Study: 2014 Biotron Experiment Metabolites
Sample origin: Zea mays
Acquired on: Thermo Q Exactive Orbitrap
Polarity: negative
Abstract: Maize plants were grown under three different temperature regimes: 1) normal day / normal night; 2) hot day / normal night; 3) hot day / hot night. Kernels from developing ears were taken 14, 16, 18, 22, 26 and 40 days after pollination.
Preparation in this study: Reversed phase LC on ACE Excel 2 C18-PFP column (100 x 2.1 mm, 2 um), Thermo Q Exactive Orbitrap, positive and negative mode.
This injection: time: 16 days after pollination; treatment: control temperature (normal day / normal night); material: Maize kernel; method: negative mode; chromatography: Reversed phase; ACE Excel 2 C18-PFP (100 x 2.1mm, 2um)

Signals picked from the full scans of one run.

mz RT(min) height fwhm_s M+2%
168.044 0.05 1.9e5 3 -
154.041 0.05 1.7e5 4 -
165.020 0.05 1.6e5 4 -
181.052 0.05 9.5e4 4 -
179.036 0.05 9.5e4 3 -
166.041 0.05 7.2e4 3 -
143.025 0.05 5.6e4 3 -
180.044 0.05 4.1e4 3 -
180.031 0.05 7.4e4 4 -
129.029 0.05 4.4e4 3 -
154.028 0.06 3.3e5 4 -
167.036 0.06 2.4e5 4 -
140.012 0.06 1.4e5 5 -
138.042 0.06 5.1e5 2 -
162.053 0.06 5.1e5 1 -
194.032 0.06 5.0e5 2 -
186.042 0.06 4.9e5 1 -
138.031 0.06 4.8e5 1 -
173.047 0.06 4.8e5 2 -
152.011 0.06 4.2e5 2 -
121.004 0.06 3.8e5 7 -
148.063 0.06 3.7e5 1 -
182.047 0.06 3.6e5 2 -
158.036 0.06 3.4e5 1 -
197.058 0.06 3.3e5 1 -
110.047 0.06 3.3e5 2 -
157.027 0.06 3.1e5 2 -
146.036 0.06 3.0e5 2 -
171.031 0.06 2.8e5 1 -
200.058 0.06 2.7e5 2 -
148.015 0.06 2.4e5 2 -
162.031 0.06 2.4e5 2 -
148.038 0.06 2.0e5 2 -
139.015 0.06 1.6e5 2 -
99.020 0.06 1.5e5 2 -
195.053 0.06 1.5e5 2 -
168.041 0.06 1.3e5 2 -
115.014 0.06 1.3e5 4 -
172.063 0.07 4.3e5 1 -
95.025 0.07 3.2e5 2 -
184.063 0.07 3.0e5 1 -
147.067 0.08 4.5e5 1 -
175.062 0.08 4.4e5 2 -
123.056 0.08 4.4e5 1 -
198.078 0.08 3.1e5 1 -
164.046 0.08 2.9e5 2 -
182.988 0.08 2.9e5 2 -
121.041 0.08 2.8e5 2 -
187.062 0.08 2.6e5 1 -
104.954 0.08 2.4e5 33 -
166.062 0.08 2.2e5 1 -
114.020 0.08 2.2e5 9 -
196.062 0.08 2.2e5 1 -
113.035 0.08 2.0e5 1 -
210.078 0.08 1.9e5 1 -
82.029 0.08 1.9e5 2 -
105.046 0.08 1.7e5 4 -
97.040 0.08 1.6e5 2 -
154.062 0.08 1.4e5 1 -
183.067 0.08 1.4e5 1 -
80.025 0.08 1.3e5 2 -
139.051 0.08 1.3e5 1 -
125.036 0.08 4.7e5 2 -
126.020 0.08 1.4e5 5 -
151.051 0.08 1.3e5 1 -
194.057 0.08 1.2e5 2 -
320.886 0.09 4.9e5 1 -
255.916 0.09 4.3e5 2 -
308.864 0.09 4.0e5 1 -
336.858 0.09 3.7e5 1 -
102.949 0.09 3.2e5 2 -
181.929 0.09 3.1e5 2 -
185.933 0.09 3.1e5 1 -
177.900 0.09 2.8e5 2 33
99.949 0.09 2.4e5 1 -
333.859 0.09 2.3e5 1 -
182.896 0.09 2.2e5 2 -
193.894 0.09 2.2e5 1 -
170.871 0.09 2.1e5 2 -
317.886 0.09 1.9e5 1 -
186.932 0.09 1.9e5 1 -
230.956 0.09 1.6e5 7 -
196.894 0.09 1.5e5 4 -
472.833 0.09 1.4e5 1 -
172.868 0.09 1.4e5 2 -
138.907 0.09 1.2e5 2 -
148.919 0.09 1.2e5 1 -
194.924 0.09 1.2e5 1 -
323.903 0.09 1.2e5 1 -
240.911 0.09 1.1e5 1 -
204.956 0.09 1.0e5 3 -
191.924 0.09 9.5e4 1 -
207.931 0.09 8.0e4 20 -
376.851 0.09 7.9e4 1 -
128.878 0.09 7.7e4 2 -
191.929 0.09 5.2e4 1 -
188.929 0.09 4.9e4 1 -
326.903 0.09 4.6e5 4 -
231.931 0.09 2.4e5 4 -
394.891 0.09 2.3e5 3 -
96.960 0.09 1.6e5 16 -
388.874 0.09 1.4e5 2 -
124.004 0.09 1.4e5 6 -
101.024 0.09 1.1e5 13 -
115.040 0.09 7.7e4 5 -
316.875 0.09 6.7e4 3 -
125.024 0.09 6.6e4 6 -
299.919 0.09 5.7e4 4 -
135.045 0.09 4.2e4 3 -
462.878 0.09 3.9e4 3 -
207.051 0.10 3.6e5 16 -
112.004 0.10 1.7e5 18 -
132.868 0.10 1.3e5 34 -
123.009 0.10 1.0e5 12 -
134.865 0.10 7.5e4 32 -
185.913 0.10 6.4e4 2 -
127.040 0.10 5.7e4 7 -
176.960 0.10 4.5e4 32 -
118.030 0.11 7.5e4 7 -
111.009 0.11 6.2e4 22 -
129.976 0.11 6.0e4 32 -
113.981 0.11 5.8e4 5 -
155.991 0.11 4.0e4 8 -
114.003 0.11 4.0e4 29 -
78.958 0.11 3.9e4 32 -
238.892 0.11 1.4e5 33 -
98.975 0.11 8.4e4 2 -
103.003 0.11 4.9e4 10 -
130.014 0.12 7.8e4 8 -
122.025 0.12 7.1e4 13 -
118.993 0.12 4.0e4 13 -
72.992 0.12 1.5e5 19 -
304.914 0.13 1.1e5 32 -
127.999 0.13 4.9e4 11 -
85.004 0.13 3.9e5 13 -
96.009 0.13 1.1e5 20 -
115.991 0.14 6.0e4 9 -
98.975 0.15 1.2e5 2 -
100.972 0.15 4.9e4 8 -
306.918 0.15 4.6e4 31 -
178.949 0.16 8.2e4 32 -
101.975 0.16 4.8e4 29 -
164.927 0.16 2.7e5 32 -
154.928 0.16 8.1e4 32 -
232.914 0.18 8.1e4 32 -
75.008 0.19 9.9e4 29 -
166.924 0.19 9.0e4 32 -
300.902 0.21 5.4e4 32 -
98.024 0.21 1.6e5 34 -
103.015 0.21 1.3e5 24 -
180.923 0.22 3.8e4 30 -
232.902 0.22 8.9e4 32 -
112.982 0.25 5.4e4 2 -
186.002 0.26 4.9e4 28 -
196.941 0.29 1.2e5 34 -
310.930 0.30 3.1e5 32 -
238.931 0.31 8.3e4 31 -
243.947 0.32 4.5e4 32 -
154.946 0.32 5.9e4 33 -
113.989 0.34 1.6e5 33 -
378.917 0.34 1.5e5 32 -
175.959 0.34 1.2e5 33 -
234.912 0.34 3.9e4 31 -
198.918 0.34 5.1e4 32 -
181.976 0.34 4.1e4 33 -
118.998 0.35 8.5e4 32 -
90.993 0.37 4.9e4 5 -
170.944 0.37 4.1e4 32 -
96.960 0.38 1.5e5 3 -
322.898 0.38 4.0e4 31 -
112.982 0.40 5.0e4 19 -
226.927 0.41 8.7e4 32 -
150.963 0.41 4.7e4 29 -
318.829 0.41 3.9e4 33 -
196.920 0.42 1.3e5 28 -
146.961 0.42 2.2e5 33 -
254.926 0.42 1.0e5 32 -
128.947 0.44 3.9e4 33 -
84.990 0.47 1.4e5 30 -
232.944 0.48 1.4e5 32 -
208.947 0.49 7.8e4 27 -
424.919 0.49 7.0e4 25 -
128.980 0.49 5.9e4 29 -
228.960 0.50 1.0e5 28 -
133.014 0.50 3.9e4 26 -
372.901 0.50 5.0e4 31 -
164.947 0.51 6.3e4 32 -
452.923 0.51 4.2e4 32 -
260.873 0.51 4.1e4 31 -
284.917 0.51 4.0e4 28 -
224.963 0.52 1.2e5 27 -
152.959 0.52 8.8e4 30 -
170.921 0.52 6.2e4 27 -
256.900 0.52 5.2e4 31 -
446.906 0.52 5.1e4 32 -
240.928 0.53 1.5e5 29 -
334.911 0.53 1.2e5 32 -
200.933 0.53 8.8e4 33 -
199.936 0.53 8.1e4 34 -
188.907 0.53 5.7e4 32 -
186.965 0.53 5.5e4 29 -
172.937 0.53 5.1e5 33 -
316.948 0.53 2.5e5 32 -
197.940 0.53 1.2e5 33 -
384.935 0.53 8.7e4 32 -
222.920 0.53 4.5e4 32 -
322.913 0.53 4.2e4 31 -
418.902 0.54 4.7e4 27 -
248.918 0.55 8.7e4 32 -
246.945 0.56 1.7e5 27 -
204.902 0.56 4.4e4 32 -
201.968 0.57 6.8e4 27 -
178.983 0.57 4.0e4 20 -
88.978 0.57 3.9e4 4 -
312.942 0.57 2.1e5 28 -
308.915 0.57 9.1e4 28 -
172.940 0.57 8.1e4 29 -
328.894 0.57 4.5e4 32 -
306.926 0.58 1.2e5 29 -
178.958 0.58 8.5e4 28 -
96.960 0.59 1.6e5 14 -
146.947 0.59 9.7e4 29 -
262.935 0.59 8.9e4 29 -
174.934 0.59 5.1e4 32 -
376.902 0.59 5.0e4 27 -
176.936 0.60 2.3e5 33 -
170.941 0.60 2.2e5 33 -
218.946 0.60 1.9e5 28 -
188.912 0.60 1.7e5 32 -
162.982 0.60 6.2e4 35 -
173.937 0.60 4.2e4 33 -
171.941 0.60 6.4e4 33 -
220.939 0.61 1.4e5 32 -
330.924 0.61 4.0e4 2 -
162.839 0.62 2.1e5 2 -
160.842 0.62 2.1e5 2 -
170.870 0.62 1.7e5 2 -
356.924 0.62 1.6e5 2 -
232.932 0.62 1.3e5 3 -
292.937 0.62 1.2e5 2 -
172.867 0.62 1.2e5 2 -
126.881 0.62 1.1e5 2 -
268.952 0.62 9.7e4 10 -
424.909 0.62 7.5e4 2 -
300.919 0.62 6.3e4 2 -
402.925 0.62 5.8e4 3 -
336.941 0.62 4.6e4 2 -
172.830 0.63 3.4e5 2 40
362.939 0.63 2.0e5 4 -
216.937 0.63 1.9e5 3 -
218.934 0.63 1.1e5 3 -
290.934 0.63 9.1e4 10 -
268.940 0.63 8.3e4 3 -
312.930 0.63 8.2e4 3 -
222.934 0.63 7.7e4 3 -
164.836 0.63 6.7e4 2 -
138.869 0.63 6.4e4 4 -
284.923 0.63 6.3e4 3 -
128.878 0.63 6.2e4 2 -
176.826 0.63 5.3e4 2 -
352.910 0.63 4.4e4 3 -
278.908 0.63 3.8e4 2 -
224.950 0.63 4.4e5 3 15
228.963 0.63 4.2e5 5 -
227.966 0.63 3.7e5 5 -
210.950 0.63 2.8e5 4 17
382.935 0.63 9.0e4 3 -
278.937 0.63 5.4e4 2 -
380.904 0.63 5.2e4 4 -
372.895 0.63 5.0e4 2 -
200.953 0.64 4.0e5 4 14
136.872 0.64 2.6e5 4 -
134.875 0.64 2.4e5 4 -
180.862 0.64 2.3e5 4 -
157.963 0.64 1.8e5 4 -
178.865 0.64 1.7e5 4 -
164.944 0.64 1.0e5 4 -
291.949 0.64 1.0e5 4 -
182.859 0.64 8.8e4 4 -
406.918 0.64 8.0e4 3 -
286.918 0.64 7.8e4 4 -
128.968 0.64 7.2e4 3 -
138.871 0.64 6.7e4 3 -
192.939 0.64 6.4e4 4 -
140.868 0.64 6.0e4 2 -
346.911 0.64 6.0e4 3 -
184.858 0.64 4.6e4 3 -
279.925 0.64 3.8e4 3 -
408.933 0.64 4.1e5 3 24
338.930 0.64 2.2e5 4 31
314.947 0.64 1.5e5 4 -
458.903 0.64 7.6e4 3 -
120.955 0.64 7.2e4 4 -
336.915 0.64 6.0e4 3 -
496.917 0.64 5.4e4 2 -
280.922 0.64 5.3e4 4 -
240.960 0.64 5.1e4 3 -
494.920 0.64 4.3e4 2 -
478.918 0.64 4.2e4 2 -
164.935 0.64 4.1e4 4 -
132.988 0.64 4.1e4 4 -
400.900 0.64 4.0e4 3 -
302.893 0.64 4.0e4 4 -
146.934 0.64 3.9e4 3 -
428.928 0.65 2.4e5 3 28
452.911 0.65 8.5e4 3 -
380.938 0.65 6.1e4 3 -
228.970 0.65 6.1e4 5 -
322.941 0.65 2.6e5 4 33
522.914 0.65 1.6e5 3 48
312.917 0.65 1.5e5 4 20
278.925 0.65 1.5e5 4 -
312.951 0.65 1.0e5 4 -
358.923 0.65 9.5e4 4 -
292.946 0.65 8.6e4 4 -
392.906 0.65 6.6e4 3 43
131.987 0.65 6.3e4 4 -
514.913 0.65 4.7e4 2 -
608.900 0.65 4.3e4 2 -
636.894 0.65 4.0e4 2 73
314.933 0.66 1.4e5 4 30
266.923 0.66 1.1e5 34 -
202.968 0.66 8.7e4 4 -
378.907 0.66 7.7e4 3 -
382.908 0.66 7.2e4 3 -
155.979 0.66 5.5e4 5 -
211.937 0.66 5.3e4 3 -
610.897 0.66 5.1e4 3 -
357.914 0.66 5.0e4 2 -
382.923 0.66 4.1e4 2 -
569.908 0.66 4.0e4 1 -
256.935 0.66 3.9e4 2 -
450.895 0.66 3.9e4 3 -
504.895 0.66 3.8e4 3 -
383.909 0.66 3.8e4 2 -
454.927 0.66 4.8e5 3 39
426.932 0.66 3.9e5 3 -
384.924 0.66 2.9e5 3 -
248.957 0.66 2.6e5 4 -
540.913 0.66 2.6e5 3 87
426.883 0.66 8.2e4 2 -
544.907 0.66 8.1e4 3 -
656.891 0.66 7.8e4 2 47
494.905 0.66 7.5e4 2 -
654.893 0.66 7.2e4 2 -
427.919 0.66 6.9e4 2 -
498.904 0.66 6.7e4 2 -
558.909 0.66 6.3e4 2 -
655.894 0.66 5.6e4 2 -
352.896 0.66 5.5e4 3 -
628.894 0.66 5.3e4 2 -
495.906 0.66 5.0e4 2 -
86.993 0.66 4.9e4 4 -
175.968 0.66 4.2e4 4 -
453.911 0.66 4.2e4 3 -
313.952 0.66 4.1e4 3 -
363.940 0.66 4.0e4 4 -
276.953 0.67 5.0e5 3 -
474.921 0.67 4.8e5 2 37
501.920 0.67 4.2e5 2 -
502.918 0.67 3.9e5 2 25
360.940 0.67 3.8e5 3 -
473.925 0.67 3.0e5 2 -
402.915 0.67 2.9e5 4 31
247.960 0.67 2.6e5 4 -
390.934 0.67 2.3e5 2 -
358.944 0.67 2.2e5 2 -
586.906 0.67 1.7e5 2 104
385.925 0.67 1.4e5 3 -
418.889 0.67 1.4e5 3 38
376.910 0.67 1.2e5 3 -
590.901 0.67 1.1e5 3 -
234.935 0.67 1.1e5 3 90
426.918 0.67 1.1e5 2 -
380.926 0.67 1.0e5 3 -
359.945 0.67 9.8e4 2 -
102.988 0.67 9.8e4 5 -
289.949 0.67 9.6e4 3 -
289.937 0.67 9.3e4 5 -
562.904 0.67 8.2e4 2 -
428.880 0.67 7.7e4 2 -
560.908 0.67 7.6e4 2 -
516.895 0.67 7.5e4 2 -
428.915 0.67 6.5e4 2 -
568.908 0.67 5.8e4 2 -
616.899 0.67 5.7e4 2 -
614.898 0.67 5.6e4 1 -
561.908 0.67 5.3e4 2 -
377.911 0.67 5.2e4 2 -
570.905 0.67 4.7e4 1 -
499.904 0.67 4.4e4 2 -
304.908 0.68 4.2e5 4 15
294.880 0.68 6.8e4 4 -
430.878 0.68 5.8e4 2 -
470.900 0.68 4.1e5 1 54
144.904 0.68 3.5e5 1 -
312.903 0.68 3.5e5 2 73
442.904 0.68 3.1e5 1 -
556.885 0.68 2.8e5 1 -
188.894 0.68 2.5e5 1 -
